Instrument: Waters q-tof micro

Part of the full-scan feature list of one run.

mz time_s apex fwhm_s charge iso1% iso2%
981.786 473 2.1e3 5 - - -
825.699 473 1.5e3 2 - - -
603.534 474 3.8e3 9 - - -
954.824 474 1.6e3 1 - - -
922.719 474 2.3e3 4 - - -
836.755 474 1.9e3 4 - - -
1000.826 474 1.8e3 2 - - -
959.841 474 1.7e3 1 - - -
917.750 474 1.3e3 5 1 58 -
886.786 474 5.6e3 8 - - -
936.801 474 1.6e3 3 - - -
892.748 474 1.4e3 6 - - -
992.864 474 1.3e3 2 - - -
806.760 475 3.5e3 3 1 66 -
809.757 475 1.9e3 2 - - -
942.809 475 1.4e3 2 - - -
913.800 475 7.3e3 4 1 51 -
780.745 475 2.6e3 2 - - -
960.825 475 2.3e3 6 1 31 -
1077.931 475 1.8e3 2 1 68 -
877.813 475 1.4e3 1 - - -
893.700 475 8.7e3 2 1 55 -
878.732 475 6.4e3 2 - - -
914.802 475 5.2e3 3 - - -
716.642 475 1.7e3 2 - - -
982.798 475 1.7e3 3 - - -
811.710 475 1.5e3 2 - - -
708.515 475 1.5e3 4 - - -
827.695 475 1.4e3 2 - - -
958.819 475 7.2e3 3 1 68 -
721.508 475 3.2e3 10 1 52 -
1003.853 475 2.5e3 4 1 51 -
979.831 475 1.7e3 1 - - -
781.752 475 1.6e3 2 - - -
796.757 475 1.5e3 2 - - -
976.832 477 5.4e3 11 - - -
1051.914 477 2.5e3 4 1 61 22
578.518 477 1.8e3 6 - - -
912.802 477 5.2e3 9 - - -
882.769 477 3.4e3 3 - - -
576.511 477 1.4e3 2 - - -
942.836 477 4.6e3 2 - - -
917.822 478 4.5e3 3 - - -
943.821 478 2.0e3 2 - - -
549.488 478 2.5e3 3 1 56 -
873.788 478 1.7e3 2 - - -
697.586 478 1.6e3 2 1 50 -
577.518 478 4.2e3 9 - - -
883.780 478 1.4e3 3 - - -
882.782 479 2.5e3 2 1 58 -
892.797 479 1.9e3 3 - - -
576.504 479 1.5e3 6 - - -
1025.875 479 1.6e3 2 - - -
666.616 479 3.7e3 3 1 43 28
671.570 479 2.1e3 3 1 60 -
965.836 479 1.9e3 3 - - -
930.771 479 1.5e3 1 - - -
551.499 479 1.8e3 3 1 42 -
941.832 480 7.9e3 4 - - -
904.826 480 4.9e3 6 - - -
1002.850 480 2.9e3 2 - - -
998.854 480 2.7e3 2 1 57 25
672.582 480 1.4e3 2 - - -
852.804 480 2.6e3 1 - - -
523.471 480 1.4e3 3 - - -
857.757 480 1.3e3 2 - - -
817.668 480 5.6e3 3 1 58 35
838.769 480 3.3e3 3 1 46 -
938.817 480 3.2e3 7 - - -
872.704 480 1.9e3 5 - - -
955.848 480 1.6e3 2 - - -
1024.867 480 1.7e3 3 - - -
999.871 481 1.4e3 1 - - -
982.788 481 1.4e3 1 - - -
722.509 481 1.3e3 4 - - -
692.634 481 4.8e3 3 1 58 18
956.758 481 1.7e3 3 - - -
697.589 482 2.2e3 2 1 48 17
829.704 482 1.8e3 2 - - -
965.821 482 1.5e3 2 - - -
941.827 482 1.0e4 7 1 67 23
956.776 482 2.9e3 3 - - -
991.846 482 2.5e3 3 1 71 -
867.752 482 1.6e3 1 - - -
971.745 483 3.7e3 3 1 73 -
912.793 483 2.4e3 2 - - -
970.853 483 3.7e3 3 1 43 23
886.789 483 1.5e3 3 1 79 -
577.518 483 1.6e3 1 - - -
965.832 483 2.7e3 2 - - -
722.505 483 1.5e3 1 - - -
883.705 483 1.4e3 1 - - -
929.753 483 3.5e3 1 1 72 -
911.731 483 1.5e3 2 - - -
957.788 484 8.7e3 7 1 63 14
945.731 484 3.5e3 3 1 34 -
739.575 484 2.0e3 2 - - -
718.647 484 6.1e3 2 1 58 19
993.860 484 4.0e3 7 - - -
815.701 484 1.9e3 2 - - -
